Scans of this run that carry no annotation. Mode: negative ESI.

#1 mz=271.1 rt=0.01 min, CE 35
strong [> 25 %]:
204.4; 250.3; 142.2; 210.4; 208.8; 224.3; 186.2; 166.4; 252.1; 158.3; 162.5; 206.4; 182.3; 222.5; 230.5; 230.1
medium [5–25 %]:
154.3; 170.8; 136.1; 202.4; 114.0; 172.1; 188.2; 226.2; 167.1; 200.8; 205.0

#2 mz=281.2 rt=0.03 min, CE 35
strong [> 25 %]:
234.4; 216.4; 260.4; 240.3; 132.3; 196.4; 156.3; 176.3; 192.0; 220.3
medium [5–25 %]:
194.3; 148.4; 232.2; 168.4; 172.2; 178.5; 164.5; 237.2; 262.2
weak [≤ 5 %]:
144.4

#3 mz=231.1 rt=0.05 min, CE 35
strong [> 25 %]:
210.4; 184.4; 170.3; 142.4; 202.4; 132.3; 126.3; 140.4
medium [5–25 %]:
190.4; 181.9; 182.4; 166.6; 132.8; 113.9; 231.4; 122.3

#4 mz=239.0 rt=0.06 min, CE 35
strong [> 25 %]:
194.4; 218.5; 174.5; 130.2; 178.9; 198.2; 170.2
medium [5–25 %]:
190.2; 222.5; 154.3; 239.2; 118.9; 220.2; 155.1; 182.4; 194.9; 192.5; 132.5
weak [≤ 5 %]:
136.1

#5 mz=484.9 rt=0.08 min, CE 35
strong [> 25 %]:
388.3; 340.4; 292.2; 464.5; 370.4; 300.5; 360.4
medium [5–25 %]:
306.5; 320.5; 404.6; 316.4; 424.2; 344.5; 444.6; 358.3; 354.4; 376.5; 420.5; 384.5; 364.3; 380.4; 304.3; 322.3; 338.2; 328.4; 356.3; 390.3; 466.1; 318.3; 402.6; 302.2; 314.9; 332.3
weak [≤ 5 %]:
236.9; 310.7; 346.3

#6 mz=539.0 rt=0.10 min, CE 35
strong [> 25 %]:
394.5; 354.4; 374.5; 478.4; 518.5; 350.5; 318.5; 498.6; 324.5; 438.4; 378.2; 316.5; 310.4; 520.4; 306.4; 334.5; 340.5; 368.4; 376.3; 112.3; 338.4; 372.3; 428.6; 414.5; 412.2; 434.4; 474.5; 302.4; 308.5
medium [5–25 %]:
326.5; 304.6; 364.4; 332.6; 370.4; 458.5; 242.9

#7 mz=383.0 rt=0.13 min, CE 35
strong [> 25 %]:
322.4; 362.5; 342.5; 302.5; 318.3; 298.2
medium [5–25 %]:
238.4; 334.4; 230.5; 316.2; 258.4; 314.3; 218.2; 256.3; 194.3; 220.5; 364.4; 278.3; 300.3; 171.4; 296.3; 210.1; 276.5; 280.4; 164.3; 260.3; 294.6; 344.2; 246.2; 270.1
weak [≤ 5 %]:
282.3; 323.9

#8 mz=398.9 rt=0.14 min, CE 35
strong [> 25 %]:
318.5; 338.4; 378.5; 358.3; 314.4; 234.3; 294.4
medium [5–25 %]:
354.5; 210.4; 298.5; 254.2; 310.4; 300.5; 334.4; 316.4; 352.7; 320.4; 380.4; 250.5; 340.4; 370.3; 258.5; 274.3; 330.3; 156.6; 204.4; 202.2; 128.2; 246.0; 272.2; 262.3; 312.3
weak [≤ 5 %]:
220.1; 176.0

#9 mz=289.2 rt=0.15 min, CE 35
strong [> 25 %]:
232.3; 228.4; 234.3
medium [5–25 %]:
204.2; 112.2; 164.3; 224.2; 242.6; 160.5; 188.1; 268.4; 248.3; 208.4; 214.2; 176.6; 182.7; 240.4; 245.3; 248.8; 174.8
weak [≤ 5 %]:
226.6

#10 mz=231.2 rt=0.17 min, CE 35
strong [> 25 %]:
210.3; 184.3
medium [5–25 %]:
190.2; 182.4; 140.4; 132.2; 124.6; 130.5; 144.3; 170.6; 116.2; 171.1; 114.3; 166.6; 122.4; 154.5; 142.1; 188.4
weak [≤ 5 %]:
168.4

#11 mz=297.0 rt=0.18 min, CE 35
strong [> 25 %]:
232.3; 276.3; 256.4
medium [5–25 %]:
248.3; 192.3; 112.3; 252.6; 168.4; 214.3; 210.3; 110.3; 236.4; 216.0; 150.1; 228.3; 152.6; 278.4; 268.2
weak [≤ 5 %]:
239.9; 212.4

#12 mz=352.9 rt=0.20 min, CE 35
strong [> 25 %]:
332.4; 312.4; 228.3
medium [5–25 %]:
304.3; 333.8; 248.5; 204.4; 160.3; 292.4; 272.3; 308.4; 140.6; 224.5; 252.5; 258.4; 180.6; 129.9; 190.1; 324.2; 116.4; 334.2; 198.5
weak [≤ 5 %]:
268.2; 306.3

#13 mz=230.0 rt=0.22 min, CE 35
strong [> 25 %]:
209.3; 141.4; 183.5; 230.1; 139.1
medium [5–25 %]:
127.2

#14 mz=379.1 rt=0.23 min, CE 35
strong [> 25 %]:
358.4; 338.4; 318.5; 298.2
medium [5–25 %]:
254.4; 360.3; 334.3; 210.3; 230.4; 330.6; 312.5; 332.3; 340.3; 162.8; 222.7; 232.1; 314.4; 262.5; 272.9; 294.4; 319.7; 264.5; 196.4; 256.5
weak [≤ 5 %]:
186.0; 234.7; 250.4; 290.3; 300.4; 190.1; 278.3; 292.3

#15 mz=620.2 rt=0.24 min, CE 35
strong [> 25 %]:
171.7; 579.5; 302.5; 333.7; 309.7
medium [5–25 %]:
519.4; 575.4; 446.4; 499.6; 562.0; 304.5; 556.8; 346.5; 391.5; 322.3; 515.6; 331.5; 360.2; 451.2
weak [≤ 5 %]:
427.3

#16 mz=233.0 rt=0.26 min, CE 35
strong [> 25 %]:
214.2
medium [5–25 %]:
186.4; 213.1; 134.1
weak [≤ 5 %]:
164.4; 204.3

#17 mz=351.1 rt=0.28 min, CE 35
strong [> 25 %]:
330.4; 310.4; 226.5; 206.5; 248.5; 222.2; 246.6; 135.3; 218.5; 112.2; 230.1; 236.1
medium [5–25 %]:
176.4; 302.6; 270.2; 266.4; 311.4; 268.5; 198.6; 178.3; 244.0; 264.4; 282.3; 332.2; 227.0; 314.3; 168.1; 208.2; 331.1; 233.8; 290.1; 220.2; 302.3
weak [≤ 5 %]:
309.9

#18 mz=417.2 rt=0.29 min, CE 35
strong [> 25 %]:
356.4; 396.3; 376.4; 316.7; 336.4; 352.4; 332.4
medium [5–25 %]:
308.4; 334.4; 202.2; 272.3; 319.2; 312.6; 248.2; 330.4; 358.4; 373.6; 368.5; 328.5; 275.4; 246.3; 292.7; 304.4; 398.4; 292.1; 317.5; 296.4; 192.3; 310.4; 344.6; 170.3; 134.2; 372.5; 244.3
weak [≤ 5 %]:
216.5; 376.8

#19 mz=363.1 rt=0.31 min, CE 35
strong [> 25 %]:
322.4; 342.6; 298.2; 258.2; 302.6; 238.5; 147.4; 316.6; 210.3
medium [5–25 %]:
334.5; 190.3; 198.4; 218.6; 178.2; 164.8; 176.5; 182.3; 275.9; 307.8; 244.5; 296.2; 270.2; 314.3; 228.3
weak [≤ 5 %]:
282.2

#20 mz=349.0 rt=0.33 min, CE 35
strong [> 25 %]:
328.4; 308.5; 224.3
medium [5–25 %]:
288.3; 244.3; 216.6; 268.3; 304.4; 204.5; 330.4; 178.3; 300.5; 264.2; 349.2; 184.5; 196.4; 264.5; 284.3; 158.4; 260.4; 176.3; 192.2; 320.8; 214.2; 256.2; 266.2; 300.0
weak [≤ 5 %]:
168.1

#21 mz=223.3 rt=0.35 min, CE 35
strong [> 25 %]:
182.3; 154.4; 140.3; 203.1; 181.3; 116.3; 202.4; 158.5; 194.3
medium [5–25 %]:
166.2; 178.6; 223.5; 142.1; 194.7

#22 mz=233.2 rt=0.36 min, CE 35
strong [> 25 %]:
214.3
medium [5–25 %]:
186.0; 188.8; 148.3; 116.3; 133.9; 172.4

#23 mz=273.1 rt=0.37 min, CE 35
strong [> 25 %]:
232.4; 170.3; 252.5; 168.5; 180.3; 142.3; 154.3; 188.2; 212.3; 208.4; 144.5; 124.4
medium [5–25 %]:
116.4; 254.3; 158.5; 190.2; 244.4; 228.9; 210.3; 150.0; 204.2; 226.2; 160.0; 226.8; 254.9

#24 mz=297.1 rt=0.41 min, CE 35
strong [> 25 %]:
276.4; 112.3; 256.1; 228.5; 232.7; 248.5; 278.2; 204.2; 208.6; 210.6; 214.1; 126.3
medium [5–25 %]:
232.2; 216.4; 192.2; 230.3; 236.2; 122.2; 164.3; 182.5; 188.4; 223.7; 252.5

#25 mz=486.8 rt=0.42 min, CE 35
strong [> 25 %]:
486.5; 322.5; 382.5; 342.4; 302.5; 362.4; 426.4
medium [5–25 %]:
466.5; 390.4; 312.6; 446.5; 354.5; 406.3; 334.2; 366.5; 386.4; 318.5; 422.4; 400.4; 358.5; 304.1; 340.4; 346.5; 328.2; 398.4; 350.5; 377.1; 468.3; 306.7; 332.4; 360.6; 418.2; 344.3; 294.3; 320.5; 338.4

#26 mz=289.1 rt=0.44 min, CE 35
strong [> 25 %]:
232.2; 248.3; 228.5; 234.3
medium [5–25 %]:
114.3; 240.3; 204.4; 164.4; 268.6; 233.2; 174.1; 220.6; 224.2; 116.5; 154.4; 184.6; 134.5; 198.6; 144.8; 208.3

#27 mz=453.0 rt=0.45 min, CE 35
strong [> 25 %]:
328.3; 412.4; 392.5; 324.4; 372.3; 344.4; 432.4; 306.5; 329.0; 348.4
medium [5–25 %]:
352.3; 364.3; 388.6; 308.2; 326.9; 346.4; 414.4; 304.4; 316.5; 326.4; 322.6; 232.2; 116.3; 260.0; 308.9; 336.9; 176.5; 307.0; 368.5; 334.5; 384.6; 300.1
weak [≤ 5 %]:
214.4; 270.3; 311.3; 354.4

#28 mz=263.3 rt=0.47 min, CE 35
strong [> 25 %]:
242.4; 222.5; 178.4
medium [5–25 %]:
202.3; 234.5; 156.4; 198.1; 174.4; 132.3; 194.2; 160.6; 159.1; 199.5; 214.4; 216.3; 130.5; 218.5; 205.0; 194.6; 170.3; 114.0
weak [≤ 5 %]:
166.0

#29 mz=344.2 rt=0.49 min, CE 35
strong [> 25 %]:
323.4; 303.4; 255.7; 170.3; 344.5
medium [5–25 %]:
126.5; 155.7; 325.3; 150.5; 283.3; 298.9; 179.9; 199.5; 263.2; 315.5; 231.5; 235.4; 300.7; 175.8; 258.3; 297.5; 304.3; 114.6; 193.8; 218.0
weak [≤ 5 %]:
168.6

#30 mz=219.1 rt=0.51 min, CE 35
strong [> 25 %]:
172.4
medium [5–25 %]:
154.3; 156.5; 171.4; 198.5

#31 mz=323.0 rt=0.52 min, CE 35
strong [> 25 %]:
302.4; 282.4; 198.3; 192.5; 238.4; 258.3
medium [5–25 %]:
218.4; 190.2; 220.5; 262.4; 254.4; 154.3; 222.3; 242.5; 216.3; 278.5; 236.3; 210.4; 208.1; 234.1; 179.0

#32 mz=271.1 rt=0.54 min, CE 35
strong [> 25 %]:
250.3; 230.4; 186.4; 188.4; 166.3; 204.5; 206.2; 146.2; 222.5; 142.3
medium [5–25 %]:
167.0; 206.7; 182.2; 202.0; 210.6; 226.4; 162.4; 210.1; 224.4; 242.2; 158.1; 252.4; 155.1; 180.1
weak [≤ 5 %]:
106.1; 172.2

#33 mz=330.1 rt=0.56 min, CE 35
strong [> 25 %]:
114.3; 330.4; 221.1; 289.4; 309.5; 283.7
medium [5–25 %]:
112.5; 229.2; 165.3; 302.4; 311.5; 241.4; 156.4; 180.4
weak [≤ 5 %]:
181.7; 233.1

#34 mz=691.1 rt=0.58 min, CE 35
strong [> 25 %]:
466.4; 486.5; 428.5; 526.5; 444.4; 546.6; 308.2; 650.7; 442.2; 396.5; 446.4; 462.3; 317.3; 352.5; 402.5; 496.4; 360.4; 404.3; 512.5; 468.6; 482.6; 378.4; 522.7; 392.4; 372.3; 426.4; 460.4; 566.4; 350.6; 386.5; 506.4; 590.5; 438.3; 570.6
medium [5–25 %]:
436.4; 376.5

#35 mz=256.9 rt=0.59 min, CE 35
strong [> 25 %]:
216.4; 154.2; 196.3; 210.5; 236.4; 182.3; 192.4; 124.4; 208.3; 152.4; 211.1
medium [5–25 %]:
122.1; 132.1; 176.8; 218.2; 241.4; 174.5; 197.3; 166.4; 239.0; 172.2; 188.9; 194.8
weak [≤ 5 %]:
155.0

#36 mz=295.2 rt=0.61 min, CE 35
strong [> 25 %]:
276.2; 254.5; 230.5; 206.4; 274.3; 295.3; 163.1; 234.4; 168.5; 226.3; 118.4; 266.4; 277.1
medium [5–25 %]:
114.4; 170.2; 210.5; 160.4; 208.5; 250.5; 116.4; 146.3; 140.2; 190.1; 222.0
weak [≤ 5 %]:
246.0

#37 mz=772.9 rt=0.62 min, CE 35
strong [> 25 %]:
592.6; 452.2; 386.5; 668.6; 568.4; 588.6; 752.8; 528.6; 548.5; 518.4; 478.5; 712.6; 376.5; 692.7; 366.2; 464.5; 410.5; 504.5; 566.3; 672.6; 540.5; 378.6; 430.2; 684.7; 454.5; 474.4; 370.4; 372.5; 446.5; 581.6; 608.5; 652.6; 404.3; 406.5; 426.5; 546.5

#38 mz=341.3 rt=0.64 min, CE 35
strong [> 25 %]:
236.4; 320.4; 238.5; 300.4; 216.3; 280.3; 260.3
medium [5–25 %]:
232.3; 256.2; 172.4; 301.4; 252.4; 294.4; 166.3; 270.3; 112.4; 276.3; 322.0; 217.3; 196.2; 192.3; 255.2; 341.4; 196.8; 140.2; 254.3; 272.5; 268.3; 207.2
weak [≤ 5 %]:
223.0

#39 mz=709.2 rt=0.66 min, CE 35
strong [> 25 %]:
604.6; 458.6; 648.7; 420.5; 524.6; 440.3; 404.5; 464.5; 688.7; 608.6; 384.4; 410.4; 484.4; 466.4; 405.6; 306.6; 540.6; 338.4; 476.2; 588.7; 356.4; 454.5; 392.3; 408.3; 412.3; 434.5; 668.7; 424.5; 418.5; 472.4; 568.6; 316.3; 444.4; 460.4; 346.3; 388.3

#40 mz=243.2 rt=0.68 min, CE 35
strong [> 25 %]:
222.4; 182.4; 180.6; 194.4; 202.4; 224.3; 158.6
medium [5–25 %]:
243.5; 178.7; 178.2; 170.4; 130.3; 154.4; 198.3
weak [≤ 5 %]:
128.4

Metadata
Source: Mus musculus
Acquired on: ABI Sciex 5500 QTrap
Genotype: wild type
Method: EMS with IDA, negative mode, C18
Time: embryonic day 18.5
Material: embryonic eye lens
Sample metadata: chromatography: Reversed phase; Thermo Accucore C18 (100 x 4.6mm, 2um)
Title: Deficiency in glutathione peroxidase 4 (GPX4) results in abnormal lens development and newborn cataract
